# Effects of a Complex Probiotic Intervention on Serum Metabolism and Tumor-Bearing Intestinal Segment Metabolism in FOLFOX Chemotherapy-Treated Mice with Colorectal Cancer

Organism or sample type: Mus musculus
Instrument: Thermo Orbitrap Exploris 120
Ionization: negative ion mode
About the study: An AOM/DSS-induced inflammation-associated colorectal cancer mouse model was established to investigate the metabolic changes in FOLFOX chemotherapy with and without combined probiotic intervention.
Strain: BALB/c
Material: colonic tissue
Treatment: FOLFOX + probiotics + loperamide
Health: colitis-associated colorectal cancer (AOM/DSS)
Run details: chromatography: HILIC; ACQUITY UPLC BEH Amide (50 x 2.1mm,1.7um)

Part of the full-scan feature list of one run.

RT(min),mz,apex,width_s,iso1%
2.33,351.139,7.1e5,3,-
2.33,134.047,6.0e5,28,-
2.33,215.027,5.6e5,3,-
2.33,212.053,3.6e5,3,-
2.33,288.039,2.8e5,3,-
2.33,251.103,2.0e5,3,-
2.33,228.027,1.7e5,4,-
2.33,231.002,1.7e5,3,-
2.34,119.034,8.0e5,6,-
2.34,544.266,7.5e5,3,26
2.34,280.103,4.1e5,5,-
2.34,231.134,3.1e5,4,-
2.34,606.375,2.3e5,3,34
2.34,100.040,1.6e5,7,-
2.34,319.114,1.6e5,5,-
2.35,522.282,1.3e6,3,-
2.35,643.287,2.6e5,3,-
2.35,480.272,2.4e5,3,-
2.35,580.360,1.9e5,3,-
2.35,117.055,1.5e5,3,-
2.35,212.023,1.4e5,3,-
2.35,101.060,1.4e5,4,-
2.36,578.344,8.9e5,3,35
2.36,222.097,8.7e5,4,10
2.36,236.078,7.3e5,3,9
2.36,621.302,6.7e5,3,26
2.36,206.045,5.8e5,4,15
2.36,242.051,5.1e5,10,-
2.36,258.074,3.4e5,4,-
2.36,299.073,1.9e5,5,-
2.36,704.264,1.7e5,3,-
2.36,576.329,1.6e5,3,-
2.36,701.289,1.5e5,3,-
2.37,520.266,4.0e5,3,27
2.37,495.271,3.1e5,3,-
2.37,552.329,2.8e5,3,-
2.37,192.052,1.5e5,5,-
2.38,550.313,8.3e5,3,31
2.38,597.303,5.1e5,3,-
2.40,595.286,4.9e5,3,33
2.40,229.032,4.2e5,4,-
2.40,251.014,2.8e5,4,-
2.40,538.313,1.8e5,3,-
2.40,253.092,1.7e5,5,-
2.41,546.279,1.6e6,3,26
2.41,609.275,1.2e6,3,26
2.41,562.253,1.1e6,3,29
2.41,625.248,8.0e5,3,26
2.41,225.054,5.9e5,7,-
2.41,647.231,4.2e5,3,28
2.41,606.288,3.9e5,3,34
2.41,631.257,3.8e5,3,-
2.41,622.265,2.8e5,3,-
2.41,423.172,2.4e5,3,-
2.41,644.256,2.0e5,3,-
2.41,710.224,1.5e5,3,-
2.41,628.282,1.4e5,3,-
2.41,360.176,1.4e5,3,-
2.42,183.015,8.5e5,7,-
2.42,379.145,3.2e5,5,-
2.43,219.977,7.1e5,15,-
2.43,283.028,3.6e5,11,-
2.43,203.999,3.6e5,17,12
2.43,510.282,3.3e5,3,-
2.43,299.005,3.1e5,11,-
2.43,236.991,2.0e5,13,-
2.43,381.006,1.6e5,8,-
2.43,301.979,1.5e5,13,-
2.44,286.002,2.0e5,15,-
2.44,215.082,1.5e5,3,-
2.44,174.992,1.5e5,16,-
2.44,248.972,1.5e5,62,-
2.45,496.266,1.3e6,3,27
2.45,681.321,6.5e5,3,-
2.45,684.295,5.4e5,3,-
2.45,201.087,4.1e5,5,-
2.45,697.295,3.9e5,3,-
2.45,316.150,2.3e5,7,-
2.45,266.084,2.0e5,3,-
2.46,327.216,7.2e5,5,17
2.46,75.008,5.6e5,18,-
2.46,349.099,3.5e5,21,-
2.46,404.061,3.2e5,4,-
2.46,388.085,2.3e5,4,-
2.46,344.082,1.5e5,4,-
2.46,344.050,1.4e5,3,-
2.47,262.048,1.2e6,4,13
2.47,351.131,1.2e6,3,-
2.47,306.082,1.1e6,4,27
2.47,253.216,1.1e6,102,-
2.47,322.060,1.1e6,4,16
2.47,249.048,1.1e6,4,-
2.47,367.105,9.1e5,3,-
2.47,411.139,8.1e5,3,34
2.47,201.124,6.0e5,4,-
2.47,427.117,4.9e5,3,-
2.47,204.063,4.1e5,3,-
2.47,146.045,3.9e5,4,-
2.47,265.022,3.8e5,3,-
2.47,385.160,3.5e5,3,-
